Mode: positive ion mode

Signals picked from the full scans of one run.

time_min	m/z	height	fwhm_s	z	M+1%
16.86	582.576	7.0e1	4	-	-
16.90	557.082	1.1e2	5	-	-
16.90	553.179	7.6e1	6	-	-
16.90	362.920	6.8e1	11	-	-
16.90	550.171	4.4e2	5	1	49
16.90	393.290	2.2e2	5	1	31
16.90	636.615	6.6e1	4	-	-
16.91	536.151	1.7e3	5	1	54
16.91	541.109	1.2e3	5	1	51
16.91	551.169	2.4e2	4	-	-
16.91	538.526	8.8e1	6	-	-
16.91	564.185	8.0e1	5	-	-
16.91	568.566	7.9e1	9	-	-
16.91	519.128	7.4e1	5	-	-
16.92	540.539	6.8e1	4	-	-
16.95	596.597	7.2e1	5	-	-
16.96	646.611	7.4e1	20	1	48
16.99	957.532	6.7e1	3	-	-
17.00	430.907	8.3e1	11	-	-
17.01	393.298	6.6e1	4	-	-
17.02	338.313	2.4e3	2	-	-
17.02	339.332	1.4e3	4	-	-
17.02	340.345	2.8e2	4	-	-
17.02	250.173	2.7e2	4	-	-
17.02	321.309	2.2e2	4	-	-
17.02	675.658	1.5e2	3	1	69
17.02	360.319	7.0e1	2	-	-
17.02	228.193	6.5e1	3	-	-
17.03	954.594	1.0e2	7	-	-
17.04	1027.541	1.4e2	7	-	-
17.05	959.550	1.2e3	7	1	54
17.05	955.584	7.2e1	5	-	-
17.06	582.582	9.7e1	17	-	-
17.06	588.532	6.8e1	7	-	-
17.06	933.504	1.7e2	8	-	-
17.06	608.601	1.1e2	13	1	45
17.06	592.564	1.1e2	15	-	-
17.06	853.440	9.1e1	8	1	45
17.06	115.084	6.8e1	58	-	-
17.07	893.469	1.1e2	6	-	-
